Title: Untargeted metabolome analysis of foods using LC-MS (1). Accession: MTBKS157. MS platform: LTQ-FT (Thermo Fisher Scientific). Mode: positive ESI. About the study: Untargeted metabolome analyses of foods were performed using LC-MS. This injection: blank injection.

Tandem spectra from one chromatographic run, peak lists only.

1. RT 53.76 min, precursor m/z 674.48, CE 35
strong (>30%): 474.96
medium (5-30%): 638.07 656.71

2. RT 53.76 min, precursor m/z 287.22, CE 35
strong (>30%): 111.15 187.16 204.93 245.93 256.24 269.26 270.15
medium (5-30%): 224.95 243.06 251.16

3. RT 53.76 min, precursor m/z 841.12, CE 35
strong (>30%): 794.74

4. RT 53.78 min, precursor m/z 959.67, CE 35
strong (>30%): 414.88 639.42

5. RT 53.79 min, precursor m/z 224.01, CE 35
strong (>30%): 182.92 207.08
medium (5-30%): 200.87 205.69
weak (<5%): 207.90

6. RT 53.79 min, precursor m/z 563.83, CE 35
strong (>30%): 255.40 510.03 518.42 519.78 526.85 527.77 555.49
medium (5-30%): 547.14

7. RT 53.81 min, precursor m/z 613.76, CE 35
strong (>30%): 515.07 577.04 596.88

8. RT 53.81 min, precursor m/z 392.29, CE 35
strong (>30%): 149.09 166.90 171.33 279.09 279.98 317.92 343.35 351.04
medium (5-30%): 211.01 374.42

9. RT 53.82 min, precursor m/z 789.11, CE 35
strong (>30%): 757.47

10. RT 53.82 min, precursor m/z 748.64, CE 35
strong (>30%): 715.97 720.44 748.79
medium (5-30%): 290.58 581.92 686.24

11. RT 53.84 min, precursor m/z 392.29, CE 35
strong (>30%): 148.73 241.15 279.90 365.44 382.79
medium (5-30%): 149.95 325.13 333.99 350.93 374.62

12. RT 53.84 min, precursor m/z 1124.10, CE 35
strong (>30%): 368.36 1105.77

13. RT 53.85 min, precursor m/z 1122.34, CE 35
strong (>30%): 879.30 990.09 990.86
medium (5-30%): 435.04 536.92 779.12 878.22 891.45 970.43 1122.56

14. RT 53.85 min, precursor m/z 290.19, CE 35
strong (>30%): 241.00 273.15
medium (5-30%): 161.10 167.31 169.14 179.20 201.17 227.08 246.76 261.16

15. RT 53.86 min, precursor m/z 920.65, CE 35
strong (>30%): 748.02 866.89 893.33
medium (5-30%): 829.74 884.39

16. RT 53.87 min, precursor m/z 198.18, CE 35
strong (>30%): 69.05 80.97 82.87 92.95 95.14 96.96 113.78 138.98 142.12 156.24

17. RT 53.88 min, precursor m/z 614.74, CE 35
strong (>30%): 437.51
medium (5-30%): 223.14 354.56 455.28 473.23 597.87

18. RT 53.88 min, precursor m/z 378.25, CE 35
strong (>30%): 360.02 361.03
medium (5-30%): 145.16 153.08 215.12 289.02 306.32 315.23 325.83 342.60

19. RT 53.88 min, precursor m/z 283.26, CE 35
strong (>30%): 265.16
medium (5-30%): 133.10 242.05 247.20 275.72
weak (<5%): 135.13 167.08 266.43

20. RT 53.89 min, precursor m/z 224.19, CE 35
strong (>30%): 182.93 207.10
medium (5-30%): 206.33

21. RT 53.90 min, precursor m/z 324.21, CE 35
strong (>30%): 268.22

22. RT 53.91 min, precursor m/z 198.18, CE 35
strong (>30%): 83.01 95.10 96.98 107.06 128.09
medium (5-30%): 80.95 92.96 100.00 121.03 152.02

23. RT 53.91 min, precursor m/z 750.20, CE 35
strong (>30%): 714.44 721.93 731.82
medium (5-30%): 206.77 321.03 663.83 678.11 685.82

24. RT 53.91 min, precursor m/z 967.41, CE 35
strong (>30%): 504.91 778.31 959.39

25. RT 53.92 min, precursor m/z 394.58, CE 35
strong (>30%): 337.35 349.01 351.61 355.50 376.06 376.91 377.53 384.99
medium (5-30%): 183.03 338.34

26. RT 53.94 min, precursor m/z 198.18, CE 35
strong (>30%): 81.03 82.90 94.94 96.99 99.87 106.99 111.05 114.05 121.04 180.27

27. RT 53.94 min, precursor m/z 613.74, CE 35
strong (>30%): 278.76 397.57 452.22 570.43 584.99
medium (5-30%): 410.06

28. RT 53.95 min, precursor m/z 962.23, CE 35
strong (>30%): 802.57 886.36
medium (5-30%): 778.03

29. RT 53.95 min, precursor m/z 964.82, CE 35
strong (>30%): 255.85 814.53 945.22

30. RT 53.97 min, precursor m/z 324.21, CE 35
strong (>30%): 268.22

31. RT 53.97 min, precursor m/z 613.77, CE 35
strong (>30%): 515.08 567.15 577.19

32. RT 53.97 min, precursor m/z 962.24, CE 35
strong (>30%): 474.75 931.77 940.60

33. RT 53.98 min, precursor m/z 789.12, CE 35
strong (>30%): 300.87 310.46 594.37 667.43 743.11 770.29
medium (5-30%): 680.87

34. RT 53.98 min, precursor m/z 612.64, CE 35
strong (>30%): 411.26 475.79 479.11 482.89 575.78 577.06 605.13
medium (5-30%): 595.55 612.73

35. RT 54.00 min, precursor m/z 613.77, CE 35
strong (>30%): 413.44 555.33 566.95
medium (5-30%): 475.41

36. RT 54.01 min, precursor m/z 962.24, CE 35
strong (>30%): 830.90 846.34 907.69 918.82
medium (5-30%): 752.34

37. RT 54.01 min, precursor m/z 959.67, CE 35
strong (>30%): 476.58 621.15 898.82 944.52
medium (5-30%): 829.89 913.78

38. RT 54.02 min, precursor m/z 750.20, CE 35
strong (>30%): 732.31

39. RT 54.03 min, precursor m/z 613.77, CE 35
strong (>30%): 265.22 427.33 429.62 498.34 539.50 559.58 595.13
medium (5-30%): 242.27 453.05 503.71

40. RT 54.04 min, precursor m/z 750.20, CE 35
strong (>30%): 243.96 733.18
medium (5-30%): 415.03 732.34

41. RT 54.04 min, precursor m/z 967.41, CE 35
strong (>30%): 611.37 897.07 967.20

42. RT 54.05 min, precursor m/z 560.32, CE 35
strong (>30%): 349.90 395.60 501.22 514.12 543.18
medium (5-30%): 285.20 353.09 519.23

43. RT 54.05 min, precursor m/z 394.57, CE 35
strong (>30%): 168.87 359.36 376.61
medium (5-30%): 187.12 253.39 295.79 377.45

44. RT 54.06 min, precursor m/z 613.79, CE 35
strong (>30%): 316.94 497.25 571.33

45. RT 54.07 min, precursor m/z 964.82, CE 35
strong (>30%): 652.44 680.09
medium (5-30%): 856.83

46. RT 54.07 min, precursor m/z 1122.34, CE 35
strong (>30%): 472.99 877.99 890.40 990.17 990.86 991.59 1020.33
medium (5-30%): 778.01 790.41 889.73

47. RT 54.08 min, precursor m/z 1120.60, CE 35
strong (>30%): 368.67 954.58 990.52
medium (5-30%): 898.55

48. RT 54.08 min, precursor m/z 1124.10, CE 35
strong (>30%): 501.52 878.93 992.06
medium (5-30%): 755.51

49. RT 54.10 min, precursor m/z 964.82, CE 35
strong (>30%): 557.88

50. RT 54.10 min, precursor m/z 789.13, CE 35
strong (>30%): 352.92 572.90 632.92 682.19 725.08 746.72 769.27 780.81
medium (5-30%): 714.95 766.54

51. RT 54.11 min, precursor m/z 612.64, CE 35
strong (>30%): 283.01 476.30 489.25 571.44 577.02

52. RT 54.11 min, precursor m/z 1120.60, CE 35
strong (>30%): 477.46 990.28
medium (5-30%): 950.72

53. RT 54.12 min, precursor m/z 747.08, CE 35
strong (>30%): 575.97 596.28 646.26 691.96 729.42
medium (5-30%): 500.05 603.63 646.88 669.09

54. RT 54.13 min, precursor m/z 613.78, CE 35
strong (>30%): 293.56 414.15 524.91 551.35 568.86 575.01 577.30 595.11 595.97 604.54

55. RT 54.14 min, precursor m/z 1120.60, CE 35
strong (>30%): 766.02 797.32 890.00

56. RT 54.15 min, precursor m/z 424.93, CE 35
strong (>30%): 142.41 191.14 343.18 367.18 382.45 386.94 406.99 407.62
medium (5-30%): 249.26 325.32

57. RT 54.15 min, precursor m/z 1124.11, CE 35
strong (>30%): 864.25 1123.76

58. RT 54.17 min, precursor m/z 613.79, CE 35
strong (>30%): 515.20 518.68 567.41 570.08 576.93 595.04 595.90
medium (5-30%): 456.83 545.54 585.22

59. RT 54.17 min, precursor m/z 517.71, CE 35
strong (>30%): 441.72 499.40
medium (5-30%): 191.82 291.27 295.02 299.34 467.72
weak (<5%): 213.48 395.44 501.06

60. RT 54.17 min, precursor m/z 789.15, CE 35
strong (>30%): 688.77 733.91 743.14 752.83
medium (5-30%): 773.20

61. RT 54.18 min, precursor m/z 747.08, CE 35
strong (>30%): 310.91 737.94

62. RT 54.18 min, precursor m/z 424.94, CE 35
strong (>30%): 406.42 407.24
medium (5-30%): 264.55 298.62 309.05 311.25 320.98 373.20 381.12 409.01

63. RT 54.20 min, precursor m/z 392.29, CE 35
strong (>30%): 148.96 149.90 166.95 260.84 261.53 278.94 356.99 360.00 374.12
medium (5-30%): 391.94

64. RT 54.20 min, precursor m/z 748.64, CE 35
strong (>30%): 720.24
medium (5-30%): 705.25

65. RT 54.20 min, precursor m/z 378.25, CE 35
strong (>30%): 137.17 144.65 156.98 347.34 360.91
medium (5-30%): 124.89 216.80 289.23 336.90 343.14

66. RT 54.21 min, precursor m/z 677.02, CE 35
strong (>30%): 421.39 547.47 594.07 597.45
medium (5-30%): 296.49 517.35 658.08

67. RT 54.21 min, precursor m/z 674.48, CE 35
strong (>30%): 326.11 349.02 484.18 564.18 584.06 602.00 639.27 656.26 657.09
medium (5-30%): 519.31

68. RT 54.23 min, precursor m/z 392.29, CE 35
strong (>30%): 149.97 166.97 278.71 279.73 325.06 375.17
medium (5-30%): 148.80 252.11 260.74 343.60

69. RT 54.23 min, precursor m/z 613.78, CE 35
strong (>30%): 418.34 595.91

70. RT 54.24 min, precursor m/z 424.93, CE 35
strong (>30%): 148.74 197.46 331.23 365.46 389.21 405.77 406.50 407.21 417.83
medium (5-30%): 386.75

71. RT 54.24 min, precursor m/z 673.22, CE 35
strong (>30%): 655.24 673.27
medium (5-30%): 257.25 283.35 463.16 484.06 627.21 628.96 636.93

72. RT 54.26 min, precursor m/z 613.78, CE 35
strong (>30%): 567.28 595.12 597.84
medium (5-30%): 462.18 533.15 543.21 554.71

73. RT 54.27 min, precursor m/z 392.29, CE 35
strong (>30%): 149.11 167.99 176.84 279.54 297.18 311.18 357.46 374.07
medium (5-30%): 261.00 343.49

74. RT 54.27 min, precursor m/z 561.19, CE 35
strong (>30%): 543.15 552.43
medium (5-30%): 159.31 327.52 371.41 431.55 497.23 560.84
weak (<5%): 260.83

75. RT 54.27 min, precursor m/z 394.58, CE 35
strong (>30%): 137.24 151.24 177.07 333.19 335.12 345.14 372.58 376.20
medium (5-30%): 306.03 377.65

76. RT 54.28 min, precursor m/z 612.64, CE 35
strong (>30%): 591.13 594.28
medium (5-30%): 352.16 460.16 518.19

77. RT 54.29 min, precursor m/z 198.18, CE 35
strong (>30%): 82.92 93.01 95.01 96.94 106.97 111.00 114.06 121.07 128.08 180.04

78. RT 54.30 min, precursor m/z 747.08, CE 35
strong (>30%): 625.61 735.31

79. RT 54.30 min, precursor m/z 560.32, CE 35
strong (>30%): 346.02 417.90 537.32 542.34
medium (5-30%): 266.89 296.85 376.89 437.18 541.17 547.76

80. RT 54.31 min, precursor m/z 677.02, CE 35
strong (>30%): 547.43 621.55 636.88 659.41
medium (5-30%): 398.92

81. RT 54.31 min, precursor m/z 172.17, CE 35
strong (>30%): 131.03 153.90 160.27
medium (5-30%): 115.35

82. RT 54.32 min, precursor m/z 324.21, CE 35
strong (>30%): 268.17
weak (<5%): 212.06

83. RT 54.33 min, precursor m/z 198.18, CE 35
strong (>30%): 80.97 82.98 94.97 97.06 106.97 121.04 180.17
medium (5-30%): 78.80 111.11 127.98

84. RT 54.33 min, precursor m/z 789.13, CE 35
strong (>30%): 500.30 731.01

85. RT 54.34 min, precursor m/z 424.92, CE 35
strong (>30%): 365.45 389.23 407.35
medium (5-30%): 195.34 219.11 252.96 281.25 326.86 360.85 393.31

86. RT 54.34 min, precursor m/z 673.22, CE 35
strong (>30%): 369.61 457.90 515.91 638.51 655.47 656.35
medium (5-30%): 613.29

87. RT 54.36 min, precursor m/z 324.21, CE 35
strong (>30%): 268.15

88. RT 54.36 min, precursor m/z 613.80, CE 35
strong (>30%): 176.32 415.59 478.98 602.16

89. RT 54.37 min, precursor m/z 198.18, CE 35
strong (>30%): 82.94 94.94 97.04 107.00 114.05 121.03 122.85 125.02 180.15
medium (5-30%): 92.95

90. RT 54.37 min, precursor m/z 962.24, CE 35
strong (>30%): 847.92 920.83 943.82
medium (5-30%): 685.71

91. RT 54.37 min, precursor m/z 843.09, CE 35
strong (>30%): 295.21 824.95 825.99
medium (5-30%): 528.91 833.68

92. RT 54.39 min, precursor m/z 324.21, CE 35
strong (>30%): 268.17
weak (<5%): 212.25

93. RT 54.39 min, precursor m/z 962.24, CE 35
strong (>30%): 651.58 825.94

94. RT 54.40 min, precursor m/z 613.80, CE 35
strong (>30%): 354.99 595.73 604.21
medium (5-30%): 339.01 576.07 591.93 595.00

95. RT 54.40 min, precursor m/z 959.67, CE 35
strong (>30%): 589.91 605.56 956.79 959.77

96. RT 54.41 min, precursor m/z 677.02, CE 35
strong (>30%): 465.26 594.47 623.31 633.57 647.88 649.40 658.53 659.63 666.35
medium (5-30%): 356.91

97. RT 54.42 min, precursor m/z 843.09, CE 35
strong (>30%): 828.57 834.51
medium (5-30%): 824.66

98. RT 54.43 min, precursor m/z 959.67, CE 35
strong (>30%): 444.04 524.74

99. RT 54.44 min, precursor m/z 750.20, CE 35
strong (>30%): 750.30

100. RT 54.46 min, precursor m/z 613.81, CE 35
strong (>30%): 485.88 546.26 550.94 582.28
